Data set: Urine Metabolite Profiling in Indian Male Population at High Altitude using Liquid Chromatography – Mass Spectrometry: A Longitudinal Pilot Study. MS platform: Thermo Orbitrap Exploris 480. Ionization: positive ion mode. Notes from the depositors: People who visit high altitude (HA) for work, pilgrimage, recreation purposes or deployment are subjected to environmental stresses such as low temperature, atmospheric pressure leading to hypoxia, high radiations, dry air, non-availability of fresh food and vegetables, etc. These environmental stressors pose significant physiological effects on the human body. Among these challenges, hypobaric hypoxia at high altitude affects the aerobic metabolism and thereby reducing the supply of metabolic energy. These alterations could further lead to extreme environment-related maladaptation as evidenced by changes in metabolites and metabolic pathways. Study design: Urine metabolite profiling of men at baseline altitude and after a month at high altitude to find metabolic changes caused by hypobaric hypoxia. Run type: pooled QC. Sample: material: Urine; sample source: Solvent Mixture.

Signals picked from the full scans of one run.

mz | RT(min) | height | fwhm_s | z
159.0766 | 1.20 | 7.3e6 | 8 | -
230.1522 | 1.20 | 6.7e6 | 12 | -
240.0955 | 1.20 | 5.3e6 | 8 | -
227.1031 | 1.20 | 4.5e6 | 9 | -
665.1292 | 1.20 | 4.3e6 | 5 | -
435.1366 | 1.20 | 3.8e6 | 4 | -
125.0711 | 1.20 | 3.8e6 | 16 | -
286.0562 | 1.20 | 3.5e6 | 5 | -
143.0817 | 1.20 | 3.2e6 | 9 | -
258.0613 | 1.20 | 2.3e6 | 5 | -
143.0341 | 1.20 | 2.2e6 | 11 | -
256.0698 | 1.20 | 2.2e6 | 7 | -
217.1187 | 1.20 | 2.1e6 | 13 | -
260.1245 | 1.20 | 2.0e6 | 11 | -
118.0864 | 1.22 | 1.7e7 | 8 | 1
147.0767 | 1.22 | 1.6e7 | 6 | 1
218.1139 | 1.22 | 1.4e7 | 7 | 1
121.0398 | 1.22 | 1.2e7 | 5 | -
100.0758 | 1.22 | 1.1e7 | 4 | -
179.1182 | 1.22 | 1.0e7 | 5 | 1
469.1066 | 1.22 | 8.0e6 | 6 | -
132.0657 | 1.22 | 6.8e6 | 6 | -
199.0828 | 1.22 | 5.7e6 | 4 | -
246.0876 | 1.22 | 5.5e6 | 5 | -
256.0313 | 1.22 | 5.4e6 | 14 | -
499.1171 | 1.22 | 4.9e6 | 6 | 1
142.0613 | 1.22 | 4.2e6 | 5 | -
231.1619 | 1.22 | 3.5e6 | 11 | -
276.0718 | 1.22 | 3.2e6 | 5 | -
115.0867 | 1.22 | 3.1e6 | 12 | -
244.1295 | 1.22 | 3.0e6 | 6 | -
169.0586 | 1.22 | 2.8e6 | 5 | -
268.1045 | 1.22 | 2.8e6 | 5 | -
226.3721 | 1.22 | 2.6e6 | 18 | -
331.1730 | 1.22 | 2.3e6 | 7 | -
183.0766 | 1.22 | 2.1e6 | 15 | -
174.0764 | 1.22 | 1.9e6 | 15 | -
139.0504 | 1.23 | 1.9e7 | 6 | 1
240.1346 | 1.23 | 8.9e6 | 5 | -
171.0879 | 1.23 | 7.9e6 | 5 | -
420.1985 | 1.23 | 7.9e6 | 7 | 1
263.1105 | 1.23 | 7.4e6 | 5 | -
241.1286 | 1.23 | 5.6e6 | 5 | -
173.1399 | 1.23 | 3.1e6 | 5 | -
168.0150 | 1.23 | 2.9e6 | 5 | -
318.1301 | 1.23 | 2.8e6 | 14 | -
750.3037 | 1.23 | 2.3e6 | 5 | -
305.0984 | 1.25 | 8.1e6 | 6 | 1
317.0807 | 1.25 | 7.2e6 | 7 | 1
220.1296 | 1.25 | 6.2e6 | 11 | 1
148.0607 | 1.25 | 5.6e6 | 7 | -
374.1312 | 1.25 | 4.4e6 | 6 | -
387.1994 | 1.25 | 4.1e6 | 9 | 1
327.0804 | 1.25 | 3.9e6 | 5 | -
225.0431 | 1.25 | 2.9e6 | 6 | -
246.1339 | 1.25 | 2.5e6 | 5 | -
271.0930 | 1.25 | 2.3e6 | 6 | -
303.1192 | 1.25 | 1.9e6 | 11 | -
424.0917 | 1.26 | 8.6e6 | 7 | 1
156.1021 | 1.26 | 5.0e6 | 6 | -
269.1249 | 1.26 | 4.5e6 | 5 | -
387.1881 | 1.26 | 4.2e6 | 8 | 1
180.1022 | 1.26 | 3.0e6 | 7 | -
306.1552 | 1.26 | 2.3e6 | 12 | -
343.0544 | 1.26 | 2.1e6 | 5 | -
184.0607 | 1.26 | 1.9e6 | 9 | -
243.0979 | 1.26 | 1.9e6 | 5 | -
146.0814 | 1.28 | 1.3e7 | 12 | -
601.2768 | 1.28 | 7.5e6 | 5 | 2
242.0663 | 1.28 | 5.1e6 | 6 | -
245.0958 | 1.28 | 4.2e6 | 6 | -
172.0607 | 1.28 | 3.4e6 | 11 | -
125.1075 | 1.28 | 2.8e6 | 7 | -
180.0658 | 1.28 | 2.4e6 | 17 | -
180.0519 | 1.28 | 2.2e6 | 4 | -
213.1237 | 1.30 | 1.9e7 | 10 | 1
420.1257 | 1.30 | 8.6e6 | 6 | 1
257.1136 | 1.30 | 6.9e6 | 11 | 1
203.1030 | 1.30 | 2.6e6 | 7 | -
442.1077 | 1.30 | 2.6e6 | 5 | -
442.2081 | 1.30 | 2.5e6 | 5 | -
191.0453 | 1.30 | 1.9e6 | 5 | -
214.1190 | 1.31 | 1.9e7 | 5 | 1
275.1242 | 1.31 | 1.3e7 | 5 | 1
421.1461 | 1.31 | 1.2e7 | 7 | 1
152.0569 | 1.31 | 8.5e6 | 4 | -
200.1033 | 1.31 | 8.3e6 | 5 | -
463.1688 | 1.31 | 8.2e6 | 6 | 1
227.1394 | 1.31 | 8.1e6 | 8 | 1
116.1071 | 1.31 | 7.5e6 | 4 | -
164.0569 | 1.31 | 6.5e6 | 5 | -
101.0598 | 1.31 | 5.9e6 | 3 | -
137.0599 | 1.31 | 4.4e6 | 5 | -
383.0955 | 1.31 | 2.7e6 | 6 | -
167.0706 | 1.31 | 2.2e6 | 7 | -
217.1550 | 1.31 | 2.1e6 | 6 | -
387.1406 | 1.31 | 2.0e6 | 5 | -
225.0874 | 1.33 | 4.3e6 | 6 | -
343.0641 | 1.33 | 4.1e6 | 6 | -
176.0919 | 1.33 | 3.6e6 | 4 | -
378.1401 | 1.33 | 2.5e6 | 6 | -
617.2417 | 1.33 | 2.5e6 | 5 | -
112.0871 | 1.33 | 2.3e6 | 5 | -
344.1346 | 1.33 | 2.0e6 | 5 | -
168.0657 | 1.33 | 2.0e6 | 17 | -
288.1195 | 1.34 | 1.5e7 | 14 | 1
568.1702 | 1.34 | 1.0e7 | 6 | 1
221.0924 | 1.34 | 9.0e6 | 5 | 1
230.0459 | 1.34 | 6.6e6 | 9 | -
161.1053 | 1.34 | 5.3e6 | 5 | -
271.1405 | 1.34 | 3.8e6 | 5 | -
627.1822 | 1.34 | 3.5e6 | 7 | 1
186.1127 | 1.34 | 3.0e6 | 7 | -
529.1340 | 1.36 | 1.4e7 | 5 | 1
256.0932 | 1.36 | 1.2e7 | 12 | 1
182.1290 | 1.36 | 9.0e6 | 6 | 1
528.1390 | 1.36 | 5.7e6 | 7 | -
455.1161 | 1.36 | 5.6e6 | 5 | -
415.1211 | 1.36 | 4.0e6 | 6 | -
132.0479 | 1.36 | 3.8e6 | 6 | -
188.0920 | 1.36 | 3.6e6 | 10 | -
375.1591 | 1.36 | 3.0e6 | 5 | -
136.0755 | 1.36 | 2.2e6 | 5 | -
270.1088 | 1.36 | 2.0e6 | 12 | -
195.0259 | 1.36 | 1.9e6 | 9 | -
199.1444 | 1.36 | 1.9e6 | 4 | -
246.0200 | 1.36 | 1.9e6 | 9 | -
190.0535 | 1.38 | 1.8e7 | 8 | 1
223.0209 | 1.38 | 1.2e7 | 7 | 1
150.0916 | 1.38 | 7.5e6 | 5 | 1
274.1038 | 1.38 | 7.3e6 | 14 | 1
168.1021 | 1.38 | 5.1e6 | 5 | -
512.1553 | 1.38 | 4.5e6 | 7 | 1
314.0922 | 1.38 | 3.9e6 | 4 | -
162.0585 | 1.38 | 3.2e6 | 8 | -
466.1497 | 1.38 | 2.8e6 | 7 | 1
370.1728 | 1.38 | 2.4e6 | 8 | -
122.0272 | 1.38 | 2.1e6 | 7 | -
226.1078 | 1.38 | 1.9e6 | 6 | -
639.1197 | 1.38 | 1.9e6 | 5 | -
159.1494 | 1.39 | 1.7e7 | 4 | -
116.0707 | 1.39 | 1.2e7 | 8 | -
503.1511 | 1.39 | 6.9e6 | 5 | 1
245.1612 | 1.39 | 5.9e6 | 5 | -
176.0920 | 1.39 | 5.8e6 | 6 | -
542.1876 | 1.39 | 5.2e6 | 5 | 1
429.1335 | 1.39 | 2.4e6 | 4 | -
443.0975 | 1.39 | 2.3e6 | 6 | -
797.1773 | 1.39 | 2.3e6 | 5 | -
343.1075 | 1.39 | 2.0e6 | 4 | -
258.1088 | 1.41 | 1.9e7 | 5 | 1
132.1021 | 1.41 | 1.4e7 | 3 | -
229.1187 | 1.41 | 6.7e6 | 11 | 1
136.0619 | 1.41 | 4.9e6 | 5 | -
470.1301 | 1.41 | 4.6e6 | 6 | -
515.2104 | 1.41 | 3.9e6 | 4 | -
271.0930 | 1.41 | 3.8e6 | 5 | -
486.1728 | 1.41 | 3.3e6 | 4 | -
771.1951 | 1.41 | 3.1e6 | 4 | -
371.1681 | 1.41 | 3.0e6 | 4 | -
564.1387 | 1.41 | 2.9e6 | 5 | -
164.0742 | 1.41 | 2.8e6 | 11 | -
286.0926 | 1.41 | 2.8e6 | 5 | -
166.0502 | 1.41 | 2.3e6 | 5 | -
147.0443 | 1.43 | 1.2e7 | 6 | 1
123.0442 | 1.43 | 9.3e6 | 6 | -
502.1564 | 1.43 | 7.4e6 | 8 | 1
119.0493 | 1.43 | 7.1e6 | 6 | -
427.1944 | 1.43 | 6.6e6 | 4 | -
142.0977 | 1.43 | 5.9e6 | 5 | -
171.0898 | 1.43 | 5.1e6 | 4 | -
339.1781 | 1.43 | 4.2e6 | 3 | -
187.1444 | 1.43 | 4.2e6 | 6 | -
283.1517 | 1.43 | 3.9e6 | 4 | -
171.1130 | 1.43 | 3.3e6 | 6 | -
745.2126 | 1.43 | 2.6e6 | 4 | 1
269.1500 | 1.43 | 2.5e6 | 5 | -
261.1449 | 1.43 | 2.5e6 | 14 | -
462.1615 | 1.43 | 1.9e6 | 6 | -
241.1299 | 1.43 | 1.9e6 | 6 | -
316.0966 | 1.44 | 6.1e6 | 4 | -
172.1083 | 1.44 | 5.5e6 | 6 | -
301.0857 | 1.44 | 3.7e6 | 7 | 1
206.1026 | 1.44 | 3.5e6 | 8 | -
129.0660 | 1.44 | 2.8e6 | 7 | -
440.1672 | 1.44 | 2.4e6 | 7 | -
226.3726 | 1.44 | 2.2e6 | 15 | -
167.0817 | 1.44 | 2.2e6 | 11 | -
361.2088 | 1.44 | 2.0e6 | 8 | 1
234.1339 | 1.44 | 2.0e6 | 6 | -
138.0915 | 1.46 | 7.6e6 | 6 | 1
180.0883 | 1.46 | 5.2e6 | 5 | -
362.1022 | 1.46 | 4.0e6 | 6 | 1
319.0664 | 1.46 | 2.8e6 | 6 | -
601.1995 | 1.46 | 2.2e6 | 7 | -
277.0857 | 1.47 | 1.0e7 | 7 | 1
185.0923 | 1.47 | 6.6e6 | 12 | 1
169.0354 | 1.47 | 5.3e6 | 5 | -
215.1029 | 1.47 | 4.4e6 | 6 | -
259.0928 | 1.47 | 4.0e6 | 15 | -
